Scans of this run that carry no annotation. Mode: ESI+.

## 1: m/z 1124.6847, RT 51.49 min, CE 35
[863.4857,2], [864.5038,2], [899.6292,2], [949.7638,1], [994.5364,6], [995.5952,9], [1037.6978,2], [1038.6204,5], [1062.6952,2], [1065.7710,92], [1066.6808,100], [1067.6179,1], [1095.5051,2], [1096.6667,5], [1105.6484,18], [1106.6990,29]

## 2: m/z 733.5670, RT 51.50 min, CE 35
[440.3022,5], [451.4462,2], [452.9506,2], [453.9641,8], [455.0670,4], [459.3781,6], [469.2255,2], [483.4041,2], [513.7748,3], [535.3850,3], [542.9496,2], [552.5420,3], [570.5888,17], [571.4239,100], [579.2340,10], [583.4987,5], [593.5604,5], [594.2744,4], [607.1161,3], [610.5306,5], [612.2952,14], [613.1743,4], [621.0168,4], [622.4042,18], [623.6964,7], [628.6579,1], [635.5198,10], [639.6584,2], [645.5240,2], [658.4132,1], [665.3200,2], [701.7650,6], [706.3254,2], [715.3807,6], [716.4579,13]

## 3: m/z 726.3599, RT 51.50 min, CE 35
[301.1996,5], [318.1503,8], [343.2972,4], [351.9694,6], [375.4630,10], [413.2996,10], [430.8817,9], [460.3643,12], [465.0439,3], [470.2450,6], [471.4940,3], [494.8995,3], [497.5130,9], [515.2381,4], [517.5371,4], [587.5560,9], [596.4901,59], [609.2935,21], [612.2202,4], [613.4318,100], [614.2287,4], [627.5918,13], [629.5717,7], [631.4658,5], [634.4788,3], [639.6537,5], [640.3321,3], [665.6616,8], [666.6556,8], [690.5867,7], [692.4904,4], [694.0968,29], [697.7552,8], [706.2436,4], [707.7226,60], [708.5831,9]

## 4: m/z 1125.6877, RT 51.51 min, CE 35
[864.6267,2], [898.8060,1], [899.5493,2], [900.6082,1], [950.6736,1], [994.7837,2], [995.6152,8], [996.6420,7], [1038.6599,4], [1039.6302,3], [1062.6809,2], [1063.7399,1], [1065.9309,12], [1066.6968,100], [1067.6504,90], [1096.6372,4], [1097.7415,3], [1106.7006,23], [1107.6854,23]

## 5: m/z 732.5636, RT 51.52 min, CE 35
[552.4568,9], [570.3726,100], [714.4291,4]

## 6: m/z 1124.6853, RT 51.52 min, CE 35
[863.5056,2], [864.5153,1], [899.5078,1], [994.6743,4], [995.6338,6], [1037.6328,2], [1038.6478,4], [1062.8165,2], [1065.6738,64], [1066.6594,100], [1067.6877,2], [1095.7039,2], [1096.7887,4], [1105.7242,12], [1106.6678,25]

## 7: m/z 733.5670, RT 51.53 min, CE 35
[262.9438,4], [377.3256,7], [403.9229,3], [417.1243,4], [435.1969,11], [463.3568,3], [496.5045,5], [508.3987,2], [519.5816,16], [521.2479,3], [535.8412,4], [546.0906,4], [553.6451,18], [561.2534,8], [570.8992,80], [571.6319,100], [585.1902,2], [593.1776,3], [612.3115,18], [613.3403,3], [621.6676,14], [622.3624,3], [623.4144,2], [624.3857,2], [626.9035,4], [629.3255,5], [646.0781,2], [653.0356,7], [654.3171,5], [672.1470,5], [683.7481,6], [702.1523,1], [715.3985,20], [716.0739,7], [724.3582,4]

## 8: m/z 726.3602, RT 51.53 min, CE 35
[225.1567,4], [229.0937,5], [297.2195,5], [336.3575,4], [361.2826,7], [441.3096,5], [444.3636,7], [460.8444,5], [467.1522,10], [491.9012,3], [497.5065,8], [515.4229,7], [519.4526,7], [524.2665,20], [531.6453,6], [557.3470,23], [584.4286,9], [595.5082,4], [596.4225,52], [597.5956,18], [599.8422,23], [609.2771,32], [612.4825,3], [613.5363,100], [614.6707,4], [628.0341,6], [640.5154,20], [663.6192,5], [667.8138,9], [668.8049,10], [690.5440,10], [695.7328,5], [701.5781,9], [706.6379,16], [707.6826,29], [708.4262,30]

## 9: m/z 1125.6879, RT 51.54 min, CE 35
[864.5592,2], [865.6106,2], [883.5232,1], [899.6703,1], [900.6251,1], [949.6843,1], [995.0629,2], [995.7229,5], [996.6409,6], [1038.6619,3], [1039.6635,4], [1063.7474,2], [1066.6293,79], [1067.6716,100], [1096.7836,4], [1097.6936,3], [1106.6318,15], [1107.6715,26]

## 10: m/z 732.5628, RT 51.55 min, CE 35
[552.4271,10], [570.3665,100], [714.4000,3]

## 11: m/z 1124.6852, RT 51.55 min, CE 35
[863.5791,3], [864.6466,2], [898.6284,2], [899.5906,1], [948.5596,1], [949.5692,2], [994.5754,7], [995.6108,6], [1037.6246,4], [1038.6495,4], [1061.7638,2], [1062.7466,1], [1065.6880,92], [1066.6299,100], [1095.6858,4], [1096.7135,3], [1105.6833,20], [1106.6606,23]

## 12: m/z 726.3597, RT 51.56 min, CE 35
[308.2361,8], [314.2995,4], [329.2906,5], [336.3758,4], [352.2188,3], [361.7771,8], [362.9897,3], [369.2053,5], [375.0843,4], [447.1740,3], [485.3330,8], [487.3366,5], [490.2122,6], [496.7799,9], [555.5895,3], [569.3420,4], [586.4948,11], [596.4620,100], [608.3669,11], [609.2867,9], [612.4783,3], [613.4251,30], [614.5993,10], [622.3588,5], [625.5413,7], [632.7647,6], [640.5666,5], [655.7541,2], [662.5295,7], [689.7961,10], [694.6987,3], [695.5371,2], [697.4200,5], [707.5556,29], [708.2446,90], [709.0657,2]

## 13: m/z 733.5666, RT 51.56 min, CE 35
[206.7639,2], [378.3707,3], [427.1044,8], [436.4375,2], [438.1748,4], [470.4901,2], [491.3400,1], [502.2999,2], [508.4187,2], [521.5518,9], [522.6094,5], [523.5612,6], [533.5352,3], [535.4401,2], [547.6290,3], [553.5411,7], [564.5016,1], [570.3475,32], [571.4125,100], [572.1071,1], [576.5263,3], [599.3050,2], [603.5897,4], [612.6353,8], [615.7878,3], [621.5375,23], [622.3488,14], [626.6720,6], [628.1133,6], [647.0423,2], [648.5430,4], [658.3387,5], [674.4579,2], [697.8521,4], [715.3386,16], [716.3254,4]

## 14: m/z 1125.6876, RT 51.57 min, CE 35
[864.5743,3], [865.5736,1], [899.4784,1], [949.6790,1], [995.0732,2], [995.6843,5], [996.6144,6], [1038.6919,3], [1039.6548,4], [1062.7151,1], [1066.5817,91], [1067.6281,100], [1096.7000,3], [1097.7378,4], [1106.0662,1], [1106.6902,20], [1107.6609,26]

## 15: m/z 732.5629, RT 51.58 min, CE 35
[552.4940,10], [570.4169,100], [714.3730,2]

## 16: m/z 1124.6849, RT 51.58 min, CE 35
[863.4445,2], [864.5356,3], [881.5288,1], [898.4664,2], [899.6636,1], [948.6489,1], [949.6726,1], [994.5376,7], [995.6199,7], [1037.6727,3], [1038.6486,4], [1061.7029,1], [1065.6743,100], [1066.6512,86], [1067.7695,1], [1095.5894,4], [1096.6733,3], [1105.6729,21], [1106.6753,21]

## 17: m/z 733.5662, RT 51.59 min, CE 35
[228.9687,4], [372.2866,2], [396.4328,2], [453.2142,2], [461.1143,2], [469.3651,2], [490.8471,2], [508.6180,1], [512.2537,2], [521.3110,6], [534.9498,2], [551.3402,1], [552.7734,4], [553.4980,8], [570.2493,17], [571.3776,100], [572.2829,1], [576.7467,1], [577.7952,2], [594.6419,5], [608.9166,1], [612.2164,4], [619.5023,2], [621.4332,4], [622.2760,5], [623.5342,6], [641.2155,1], [642.8071,2], [645.4249,1], [659.5861,1], [667.6433,1], [669.2863,4], [697.9455,3], [715.1830,3], [715.8124,2], [716.7603,4]

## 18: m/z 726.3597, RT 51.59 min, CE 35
[303.2756,5], [309.7052,6], [315.2814,16], [342.1971,5], [349.1343,6], [361.3174,3], [405.0839,6], [409.2225,13], [424.2502,6], [429.0646,4], [469.3599,11], [474.8992,4], [487.6526,12], [497.5369,6], [498.4033,10], [509.1909,8], [515.2992,16], [557.3132,9], [587.5012,5], [595.1804,15], [596.4859,77], [608.0848,5], [609.1120,3], [611.4009,4], [613.2456,100], [614.2471,5], [622.4113,7], [626.2043,3], [627.6168,16], [639.9396,7], [665.2232,5], [695.6978,9], [699.3816,4], [707.7548,41], [708.5933,32], [710.5247,4]

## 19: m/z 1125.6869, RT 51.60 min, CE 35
[864.5323,2], [865.5953,1], [899.4849,2], [900.6998,1], [949.7051,1], [994.6241,1], [995.6141,7], [996.7462,4], [1038.7070,4], [1039.6541,3], [1062.7577,2], [1063.7832,1], [1065.9795,12], [1066.6792,100], [1067.6433,69], [1096.5834,4], [1097.7188,3], [1106.6267,26], [1107.6711,18]

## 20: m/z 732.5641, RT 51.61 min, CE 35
[534.1882,1], [552.4760,10], [570.4026,100], [714.3767,3]

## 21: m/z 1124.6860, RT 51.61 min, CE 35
[863.4618,2], [864.6361,2], [898.5986,1], [899.7325,1], [948.7522,1], [994.5923,4], [995.6510,7], [1037.7593,3], [1038.6729,4], [1062.8896,2], [1065.6573,47], [1066.6179,100], [1067.7424,2], [1095.6747,2], [1096.7911,3], [1105.7639,12], [1106.6697,24]

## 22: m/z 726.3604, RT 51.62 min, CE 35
[227.2759,3], [242.9189,2], [313.2075,4], [317.3189,2], [339.3884,3], [348.9095,2], [353.2996,3], [434.2386,2], [469.7014,2], [510.4219,8], [520.7685,2], [553.2664,4], [557.3145,9], [560.6864,5], [571.1405,4], [576.2631,2], [585.5832,3], [596.3309,100], [597.3678,7], [608.6497,23], [609.5320,20], [613.3711,55], [617.7177,3], [622.2876,7], [628.9230,2], [634.2122,3], [638.3661,2], [639.4849,2], [641.7200,3], [642.4842,3], [646.0347,5], [663.0609,10], [680.0460,2], [690.5891,1], [707.5881,48], [708.3643,70]

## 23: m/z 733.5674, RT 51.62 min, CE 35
[226.2139,3], [281.2365,1], [421.4761,1], [453.2890,5], [455.7502,1], [463.4004,1], [499.7585,1], [502.3234,3], [507.5583,2], [521.3024,6], [522.5770,2], [525.4964,4], [552.4196,2], [553.4877,7], [570.5567,43], [571.4881,100], [579.4519,2], [593.4058,10], [611.2501,1], [612.2099,10], [617.1235,1], [619.6581,2], [621.5818,3], [622.3930,4], [623.1772,1], [623.8300,3], [624.4365,2], [639.3803,2], [641.5887,1], [649.4800,2], [653.3216,6], [701.9633,8], [702.7870,3], [715.2161,2], [716.3859,4], [724.6607,1]

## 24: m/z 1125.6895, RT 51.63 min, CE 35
[864.5667,2], [899.5645,2], [994.7019,1], [995.6394,6], [996.6162,4], [1038.5271,3], [1039.6736,3], [1062.6448,1], [1066.5679,100], [1067.6379,57], [1096.7351,3], [1097.6606,2], [1106.6610,21], [1107.7306,18]

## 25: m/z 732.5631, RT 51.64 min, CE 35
[534.4177,2], [552.5622,11], [569.8442,5], [570.4630,100], [714.3314,3]

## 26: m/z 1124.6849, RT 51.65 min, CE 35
[863.6451,2], [864.5975,2], [898.4866,2], [899.5664,2], [948.6255,2], [994.5463,7], [995.5750,7], [1037.6396,3], [1038.6387,4], [1061.7747,1], [1062.7964,2], [1065.6145,100], [1066.6091,99], [1067.5425,2], [1095.5897,3], [1096.6896,3], [1105.6934,22], [1106.6354,25]

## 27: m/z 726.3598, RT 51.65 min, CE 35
[227.2686,3], [299.2543,4], [329.3522,3], [331.3965,2], [353.3549,2], [369.4377,7], [384.8085,1], [442.3698,4], [465.3663,1], [469.2137,8], [473.2892,6], [499.4652,2], [514.5850,7], [518.3819,3], [524.3521,9], [557.3458,8], [594.5563,7], [595.5648,6], [596.5184,100], [607.9466,1], [609.1011,25], [610.1362,2], [613.3530,49], [614.3516,15], [622.3179,4], [627.7923,6], [640.1553,7], [651.5436,2], [655.4219,2], [664.3970,2], [689.4191,1], [690.5306,4], [694.0880,2], [707.4243,52], [708.2763,92], [709.4155,9]

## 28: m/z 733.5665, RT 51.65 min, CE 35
[285.2290,1], [312.2928,1], [405.2118,1], [440.7866,1], [452.7075,3], [453.5150,1], [477.0514,1], [490.4760,3], [494.5173,2], [497.6698,2], [502.6544,1], [521.3631,12], [529.4910,5], [551.6260,1], [553.4495,16], [570.8251,49], [571.5295,100], [593.7422,5], [603.3314,7], [612.3760,3], [621.4575,5], [622.3228,2], [623.2209,6], [631.0795,1], [647.5507,3], [685.6567,1], [701.3268,8], [715.6205,10], [718.7849,1]

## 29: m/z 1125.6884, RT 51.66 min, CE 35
[864.4993,1], [865.6045,2], [899.7142,2], [900.6183,1], [994.6041,1], [995.5919,7], [996.6202,8], [1038.6454,3], [1039.6808,4], [1063.7246,2], [1066.1207,18], [1066.8904,100], [1067.7075,94], [1068.6018,1], [1096.7461,2], [1097.7273,4], [1106.6656,19], [1107.7006,31]

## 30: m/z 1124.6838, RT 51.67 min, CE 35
[863.5076,3], [864.4873,2], [898.5979,2], [899.6273,1], [948.6466,1], [949.5355,1], [994.5925,8], [995.6920,7], [1037.7078,3], [1038.6748,3], [1061.6729,1], [1062.6040,1], [1065.6805,100], [1066.6509,96], [1067.6268,1], [1095.5811,4], [1096.6454,3], [1105.6711,24], [1106.6458,24]

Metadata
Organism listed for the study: Brassica oleracea var. capitata
Acquired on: LTQ-FT (Thermo Fisher Scientific)
Sample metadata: organism: Brassica oleracea var. capitata; cultivar: Kanpachi; tissue: leaf
Project: Comparison of leaf metabolites among cabbage varieties
